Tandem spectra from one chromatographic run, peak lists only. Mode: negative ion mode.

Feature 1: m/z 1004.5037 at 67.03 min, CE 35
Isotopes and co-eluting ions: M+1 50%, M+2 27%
"peak_mz","I"
"288.0264","9"
"306.1194","100"
"445.2353","8"
"704.6111","9"
"810.2698","6"
"828.4152","8"
"960.9324","8"
"962.3850","5"
"964.0435","5"
"985.6874","19"
"986.3157","12"

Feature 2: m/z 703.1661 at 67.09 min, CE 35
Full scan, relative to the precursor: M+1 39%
"peak_mz","I"
"659.1015","100"

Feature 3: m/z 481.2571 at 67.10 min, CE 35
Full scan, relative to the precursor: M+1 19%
"peak_mz","I"
"152.9689","12"
"227.0168","4"
"245.0647","100"
"253.2198","16"

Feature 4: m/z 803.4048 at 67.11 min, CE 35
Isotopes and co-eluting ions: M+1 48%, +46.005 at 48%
"peak_mz","I"
"592.1442","7"
"610.2561","5"
"743.4440","18"
"760.0041","5"
"760.6224","5"
"785.8358","13"
"786.5089","100"

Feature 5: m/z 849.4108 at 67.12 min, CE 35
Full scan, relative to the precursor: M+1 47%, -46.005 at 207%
"peak_mz","I"
"269.0643","22"
"285.9980","19"
"315.3712","40"
"511.1976","52"
"526.0040","13"
"571.4592","9"
"601.2270","18"
"657.3150","18"
"709.1033","72"
"734.9597","56"
"752.2322","19"
"762.8344","92"
"779.7584","16"
"787.6735","14"
"789.5598","39"
"805.0619","100"
"807.5339","29"
"811.9279","14"
"827.4211","29"
"830.5591","52"
"831.3137","77"

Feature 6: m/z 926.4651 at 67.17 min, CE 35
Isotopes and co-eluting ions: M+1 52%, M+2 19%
"peak_mz","I"
"308.2763","8"
"325.2339","41"
"543.2069","16"
"561.3228","8"
"587.3906","7"
"674.3162","5"
"692.4025","5"
"795.4612","8"
"821.4940","52"
"839.3905","100"
"865.3578","8"
"882.4121","20"
"908.4794","77"

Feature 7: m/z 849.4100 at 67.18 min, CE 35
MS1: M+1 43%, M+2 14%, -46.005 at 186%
"peak_mz","I"
"443.7785","48"
"538.8491","9"
"563.1895","8"
"597.3422","21"
"683.1068","23"
"697.2790","15"
"718.0434","8"
"719.3478","30"
"753.5800","11"
"762.7524","17"
"776.0602","10"
"789.2525","44"
"805.3711","100"
"813.3218","51"
"827.2016","15"
"829.3444","16"
"831.7087","15"

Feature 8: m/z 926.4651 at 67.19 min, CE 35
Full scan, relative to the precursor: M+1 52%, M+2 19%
"peak_mz","I"
"291.2273","4"
"308.2895","9"
"309.2485","4"
"325.2417","33"
"326.2998","14"
"394.2377","5"
"543.2432","10"
"544.2902","9"
"562.2377","7"
"569.2549","4"
"588.2961","8"
"692.2360","4"
"693.3563","8"
"796.4096","21"
"821.6216","8"
"822.3965","64"
"839.6406","13"
"840.4542","100"
"865.9977","14"
"883.4357","18"
"909.4276","92"

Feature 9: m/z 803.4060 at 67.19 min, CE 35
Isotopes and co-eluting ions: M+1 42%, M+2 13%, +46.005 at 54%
"peak_mz","I"
"592.3296","5"
"610.2903","4"
"743.3895","6"
"785.7585","8"
"786.4900","100"

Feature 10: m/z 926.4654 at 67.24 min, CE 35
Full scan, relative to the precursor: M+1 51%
"peak_mz","I"
"307.2049","5"
"308.2759","8"
"325.2730","37"
"543.3674","11"
"544.3866","6"
"561.3360","13"
"587.2750","8"
"674.4213","5"
"692.3658","5"
"795.4792","12"
"821.3715","57"
"839.3748","100"
"865.5182","6"
"882.4378","28"
"908.3343","80"

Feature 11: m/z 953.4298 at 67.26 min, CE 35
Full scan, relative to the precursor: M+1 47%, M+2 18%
"peak_mz","I"
"774.4273","9"
"806.3951","25"
"834.3983","41"
"864.3860","6"
"866.3356","100"
"875.3609","6"
"892.5021","17"
"893.4059","34"

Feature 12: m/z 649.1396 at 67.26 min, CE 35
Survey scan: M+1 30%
"peak_mz","I"
"589.4411","6"
"603.9103","4"
"604.7001","8"
"605.3239","100"
"630.9676","5"

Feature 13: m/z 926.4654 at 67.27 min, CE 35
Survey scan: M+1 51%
"peak_mz","I"
"308.2236","6"
"325.1696","21"
"326.3304","17"
"544.2224","6"
"562.2318","6"
"588.2562","6"
"693.3828","6"
"713.5279","6"
"796.3942","5"
"822.4604","57"
"839.7787","21"
"840.5372","100"
"866.2585","7"
"882.8271","5"
"883.4811","28"
"909.4515","95"

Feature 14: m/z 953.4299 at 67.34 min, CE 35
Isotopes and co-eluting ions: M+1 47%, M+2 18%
"peak_mz","I"
"774.4554","10"
"806.3870","25"
"832.4821","5"
"834.4014","43"
"864.4258","4"
"866.3898","100"
"875.3687","6"
"892.5154","23"
"893.3489","40"
"935.4390","5"

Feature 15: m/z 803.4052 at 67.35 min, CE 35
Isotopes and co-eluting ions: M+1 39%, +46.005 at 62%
"peak_mz","I"
"591.1309","4"
"609.2928","6"
"742.4394","9"
"743.5197","4"
"785.3743","100"

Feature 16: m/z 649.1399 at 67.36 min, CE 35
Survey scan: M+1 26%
"peak_mz","I"
"605.2331","100"

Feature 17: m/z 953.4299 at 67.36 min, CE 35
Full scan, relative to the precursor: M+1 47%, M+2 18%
"peak_mz","I"
"775.3627","8"
"806.6945","8"
"807.4680","24"
"833.4975","6"
"834.7931","12"
"835.4103","34"
"865.6843","8"
"866.7213","24"
"867.3943","100"
"876.4598","6"
"893.4296","27"
"894.4833","51"
"936.3535","6"

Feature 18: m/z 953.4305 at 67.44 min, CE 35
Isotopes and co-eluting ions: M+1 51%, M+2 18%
"peak_mz","I"
"774.4501","8"
"806.5060","24"
"832.4883","6"
"834.5021","43"
"864.3513","6"
"866.4085","100"
"892.5943","23"
"893.4354","36"

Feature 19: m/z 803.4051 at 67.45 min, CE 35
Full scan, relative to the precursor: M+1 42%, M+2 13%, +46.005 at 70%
"peak_mz","I"
"591.2701","6"
"609.3588","5"
"742.4184","10"
"785.3701","100"

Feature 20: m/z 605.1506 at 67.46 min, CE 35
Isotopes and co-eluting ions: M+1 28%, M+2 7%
"peak_mz","I"
"269.0997","100"
"311.1879","8"
"443.1873","5"
"473.1422","33"
"545.1456","35"
"563.1658","70"

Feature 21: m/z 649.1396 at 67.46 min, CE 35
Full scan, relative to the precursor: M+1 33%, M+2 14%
"peak_mz","I"
"605.2031","100"

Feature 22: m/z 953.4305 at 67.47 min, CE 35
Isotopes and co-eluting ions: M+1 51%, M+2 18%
"peak_mz","I"
"775.5511","7"
"806.4279","4"
"807.5071","29"
"833.4953","7"
"834.5445","5"
"835.5520","47"
"865.4554","6"
"866.7128","18"
"867.5004","100"
"893.3117","25"
"894.4664","50"
"936.5042","4"

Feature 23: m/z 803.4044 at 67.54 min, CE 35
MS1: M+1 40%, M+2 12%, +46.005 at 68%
"peak_mz","I"
"591.0998","6"
"742.4549","18"
"759.4009","6"
"785.4157","100"

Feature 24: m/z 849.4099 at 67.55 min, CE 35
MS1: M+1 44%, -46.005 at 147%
"peak_mz","I"
"381.0974","13"
"382.1326","11"
"537.2844","17"
"545.9209","9"
"563.0423","14"
"605.2087","24"
"636.2358","47"
"673.1602","35"
"687.5005","15"
"691.2630","37"
"702.8773","21"
"707.2919","14"
"730.3446","28"
"762.0602","29"
"763.7337","33"
"805.3004","47"
"813.3232","17"
"817.0867","47"
"831.7872","100"

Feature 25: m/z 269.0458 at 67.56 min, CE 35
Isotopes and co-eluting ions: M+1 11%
"peak_mz","I"
"148.9709","32"
"150.9502","12"
"159.0712","6"
"180.9995","9"
"183.1051","11"
"197.1131","8"
"201.0605","25"
"222.9955","4"
"223.9921","6"
"225.0662","100"
"226.0668","8"
"227.1014","22"
"241.0789","7"
"251.2637","16"

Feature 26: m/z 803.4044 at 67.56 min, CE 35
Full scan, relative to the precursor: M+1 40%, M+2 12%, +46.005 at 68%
"peak_mz","I"
"592.4384","5"
"743.4529","9"
"744.2973","7"
"757.4113","5"
"758.5558","6"
"786.3480","100"

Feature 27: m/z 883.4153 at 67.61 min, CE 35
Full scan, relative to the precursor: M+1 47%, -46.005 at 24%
"peak_mz","I"
"308.2975","9"
"370.0632","6"
"397.6936","8"
"503.5884","7"
"536.5369","29"
"545.2896","5"
"555.5584","5"
"577.4487","15"
"587.3118","10"
"609.7343","6"
"631.8366","8"
"683.1829","15"
"702.4547","20"
"734.2983","5"
"743.4006","17"
"763.9247","5"
"765.2065","5"
"767.5595","11"
"782.1452","15"
"793.3950","5"
"795.2495","6"
"796.4586","6"
"805.4464","9"
"809.6404","5"
"817.2264","11"
"824.7731","13"
"839.2748","100"
"847.1067","9"

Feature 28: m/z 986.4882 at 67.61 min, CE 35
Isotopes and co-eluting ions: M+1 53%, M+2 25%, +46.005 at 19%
"peak_mz","I"
"306.1060","100"
"899.5609","9"
"924.4971","13"
"968.3180","30"

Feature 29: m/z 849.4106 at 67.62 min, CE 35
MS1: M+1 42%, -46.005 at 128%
"peak_mz","I"
"252.9885","21"
"309.2960","39"
"413.3317","19"
"457.2662","25"
"503.2952","20"
"534.2090","27"
"545.1454","9"
"587.4253","15"
"651.5539","13"
"672.8765","28"
"702.9875","28"
"721.1029","63"
"741.4061","20"
"744.6091","19"
"760.3925","17"
"763.7436","11"
"789.0325","62"
"790.5287","16"
"801.9018","8"
"804.2319","22"
"805.2038","100"
"808.9886","19"
"817.3412","14"
"826.7697","60"
"829.6260","19"
"831.3297","67"

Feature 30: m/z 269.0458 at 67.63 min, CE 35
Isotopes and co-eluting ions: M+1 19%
"peak_mz","I"
"149.0406","23"
"151.0610","14"
"159.0943","5"
"168.9910","5"
"181.0730","11"
"183.1896","14"
"197.0714","7"
"201.0713","20"
"223.0583","7"
"224.2587","9"
"225.0861","100"
"226.0973","6"
"226.9911","20"
"251.1505","14"

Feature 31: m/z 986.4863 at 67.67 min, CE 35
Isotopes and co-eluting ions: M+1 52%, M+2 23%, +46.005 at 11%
"peak_mz","I"
"288.1110","6"
"306.0812","100"
"924.4172","13"
"968.2216","27"

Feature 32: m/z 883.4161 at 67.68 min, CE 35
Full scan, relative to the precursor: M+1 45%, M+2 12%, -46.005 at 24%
"peak_mz","I"
"563.3441","23"
"605.0380","19"
"627.1686","28"
"643.2986","7"
"651.3180","22"
"679.1319","9"
"687.6739","7"
"688.9926","19"
"750.4288","21"
"753.4858","14"
"761.9940","12"
"771.5191","21"
"785.4498","15"
"791.2222","10"
"796.1540","23"
"803.4254","15"
"805.4296","18"
"809.5747","10"
"821.3422","45"
"823.3787","9"
"837.2603","51"
"839.1650","100"
"839.8325","14"
"849.4014","19"
"851.4921","7"
"865.3819","34"

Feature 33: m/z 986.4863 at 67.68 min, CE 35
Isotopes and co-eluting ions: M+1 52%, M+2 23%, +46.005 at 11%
"peak_mz","I"
"289.1634","4"
"306.1412","100"
"307.1800","27"
"924.9702","12"
"925.6079","6"
"968.4402","5"
"969.5160","21"

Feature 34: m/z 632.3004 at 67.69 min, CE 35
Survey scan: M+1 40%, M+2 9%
"peak_mz","I"
"210.1449","4"
"253.9906","22"
"272.1786","100"
"359.2430","23"

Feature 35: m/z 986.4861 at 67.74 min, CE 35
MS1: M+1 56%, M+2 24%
"peak_mz","I"
"306.1254","100"
"924.3932","19"
"968.3589","21"

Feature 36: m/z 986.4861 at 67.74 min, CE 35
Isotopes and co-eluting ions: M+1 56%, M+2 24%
"peak_mz","I"
"306.0591","100"
"307.1904","36"
"925.2767","18"
"969.2869","35"

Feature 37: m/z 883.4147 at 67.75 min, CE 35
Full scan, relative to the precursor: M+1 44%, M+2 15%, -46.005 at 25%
"peak_mz","I"
"347.3166","18"
"513.4443","14"
"525.3136","24"
"545.3646","38"
"553.3094","13"
"578.8596","14"
"586.9706","23"
"604.1905","40"
"611.2015","13"
"625.3471","30"
"629.1999","23"
"673.1636","22"
"685.4951","30"
"765.4975","21"
"795.6279","18"
"796.6324","64"
"809.0753","48"
"822.6263","17"
"838.3069","18"
"839.6719","55"
"847.6857","44"
"849.7399","71"
"851.7198","18"
"853.2873","30"
"856.2748","12"
"861.7068","100"
"864.7822","36"
"868.2701","47"

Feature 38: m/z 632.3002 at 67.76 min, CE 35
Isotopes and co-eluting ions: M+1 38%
"peak_mz","I"
"254.1642","23"
"272.0825","100"
"359.2396","24"

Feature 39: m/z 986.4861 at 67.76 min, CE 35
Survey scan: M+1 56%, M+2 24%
"peak_mz","I"
"289.1044","5"
"306.0982","100"
"307.1420","69"
"308.1780","49"
"591.0293","6"
"658.4642","5"
"728.3067","7"
"924.3677","6"
"926.4579","17"
"936.3856","4"
"952.2424","14"
"968.0071","5"
"970.2688","47"

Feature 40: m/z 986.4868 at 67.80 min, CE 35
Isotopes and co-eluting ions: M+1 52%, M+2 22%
"peak_mz","I"
"306.1146","100"
"307.0350","20"
"924.4675","4"
"925.3765","16"
"969.0798","27"
"969.7478","4"

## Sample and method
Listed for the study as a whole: Petroselinum crispum, blank sample
Mass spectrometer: LTQ-FT (Thermo Fisher Scientific)
Sample: cultivar: Paramount; organism: Petroselinum crispum; tissue: shoot
Data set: LC-MS analysis of parsley
